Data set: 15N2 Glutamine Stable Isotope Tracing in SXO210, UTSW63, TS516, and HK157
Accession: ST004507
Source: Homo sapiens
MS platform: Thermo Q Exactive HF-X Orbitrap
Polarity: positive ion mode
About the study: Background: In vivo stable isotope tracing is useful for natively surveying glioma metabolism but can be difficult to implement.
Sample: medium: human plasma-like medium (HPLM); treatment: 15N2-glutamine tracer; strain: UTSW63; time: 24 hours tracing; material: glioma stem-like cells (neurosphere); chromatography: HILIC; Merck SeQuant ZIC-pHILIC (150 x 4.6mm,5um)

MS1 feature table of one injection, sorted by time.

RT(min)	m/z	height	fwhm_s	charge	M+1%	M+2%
5.07	80.948	1.4e5	84	-	-	-
5.07	130.187	5.2e4	11	-	-	-
5.07	252.048	3.3e4	13	-	-	-
5.07	98.060	3.0e4	22	-	-	-
5.07	348.905	2.8e4	56	-	-	-
5.07	127.123	2.6e4	19	-	-	-
5.07	388.225	2.2e4	13	-	-	-
5.09	96.921	1.9e5	132	-	-	-
5.09	82.945	4.5e4	83	-	-	-
5.09	206.066	3.4e4	79	-	-	-
5.09	118.088	2.4e4	23	-	-	-
5.09	98.096	2.1e4	39	-	-	-
5.09	209.988	2.1e4	8	-	-	-
5.09	117.065	2.1e4	33	-	-	-
5.09	628.379	2.1e4	35	-	-	-
5.11	244.932	3.5e4	6	-	-	-
5.11	100.039	2.1e4	60	-	-	-
5.13	241.154	1.5e5	9	1	19	-
5.13	231.083	1.0e5	8	-	-	-
5.13	103.131	8.1e4	52	-	-	-
5.13	209.101	3.3e4	7	-	-	-
5.13	102.130	2.6e4	13	-	-	-
5.15	279.083	6.0e4	12	-	-	-
5.15	115.086	5.4e4	7	-	-	-
5.15	246.889	3.1e4	58	-	-	-
5.15	247.057	2.4e4	8	-	-	-
5.15	102.109	2.0e4	16	-	-	-
5.17	139.122	1.2e5	33	-	-	-
5.17	229.154	6.5e4	9	-	-	-
5.17	159.112	2.8e4	20	-	-	-
5.17	188.128	2.2e4	29	-	-	-
5.19	241.127	6.0e4	11	-	-	-
5.19	304.898	5.0e4	50	-	-	-
5.19	199.163	4.6e4	20	-	-	-
5.19	265.138	4.5e4	12	-	-	-
5.19	250.178	2.1e4	13	-	-	-
5.21	86.060	1.2e5	20	-	-	-
5.23	153.063	2.8e5	43	-	-	-
5.23	148.096	4.4e4	7	-	-	-
5.23	222.148	3.2e4	11	-	-	-
5.23	242.877	2.0e4	26	-	-	-
5.25	320.872	4.9e4	45	-	-	-
5.25	128.107	3.4e4	12	-	-	-
5.25	174.112	3.0e4	11	-	-	-
5.25	182.190	2.9e4	59	-	-	-
5.25	146.153	2.3e4	20	-	-	-
5.25	92.057	2.0e4	25	-	-	-
5.25	359.027	2.0e4	42	-	-	-
5.27	196.094	1.1e5	8	-	-	-
5.27	241.203	2.3e4	18	-	-	-
5.29	171.112	2.8e5	25	-	-	-
5.29	183.061	1.5e5	18	-	-	-
5.29	156.102	6.1e4	8	-	-	-
5.29	212.068	3.8e4	8	-	-	-
5.29	90.074	2.3e4	13	-	-	-
5.29	236.164	2.1e4	8	-	-	-
5.31	266.052	2.7e4	8	-	-	-
5.31	139.075	2.7e4	11	-	-	-
5.31	335.868	2.1e4	6	-	-	-
5.33	272.257	3.5e4	8	-	-	-
5.33	250.079	2.7e4	5	-	-	-
5.33	132.987	2.6e4	9	-	-	-
5.33	448.119	2.5e4	15	-	-	-
5.35	144.101	4.9e4	8	-	-	-
5.35	193.133	2.6e4	27	-	-	-
5.35	388.225	2.1e4	8	-	-	-
5.35	199.001	2.0e4	9	-	-	-
5.35	308.232	2.0e4	8	-	-	-
5.37	337.145	7.1e4	11	-	-	-
5.37	315.163	3.9e4	9	-	-	-
5.37	180.087	2.9e4	9	-	-	-
5.37	232.144	2.4e4	13	-	-	-
5.37	199.998	2.1e4	25	-	-	-
5.39	178.873	3.0e4	48	-	-	-
5.39	164.066	2.3e4	28	-	-	-
5.41	129.138	2.5e4	11	-	-	-
5.43	184.144	3.1e5	8	-	-	-
5.43	146.081	4.3e4	9	-	-	-
5.43	353.119	2.3e4	9	-	-	-
5.45	170.131	4.9e4	7	-	-	-
5.45	170.133	4.6e4	4	-	-	-
5.45	119.126	4.2e4	32	-	-	-
5.45	164.091	4.0e4	12	-	-	-
5.45	205.943	2.4e4	18	-	-	-
5.47	217.106	2.8e5	7	1	5	-
5.47	165.086	9.9e4	7	-	-	-
5.47	155.070	7.7e4	7	-	-	-
5.47	363.164	7.4e4	7	-	-	-
5.47	407.127	7.3e4	8	-	-	-
5.47	146.117	6.9e4	8	-	-	-
5.47	111.044	5.1e4	8	-	-	-
5.47	461.057	2.7e4	7	-	-	-
5.49	401.119	2.6e5	8	1	26	-
5.49	423.101	8.0e4	6	-	-	-
5.49	345.153	7.9e4	8	-	-	-
5.49	105.042	7.3e4	27	-	-	-
5.49	76.075	6.5e4	13	-	-	-
5.49	130.122	4.5e4	7	-	-	-
5.49	134.081	4.4e4	9	-	-	-
5.49	429.109	4.0e4	9	-	-	-
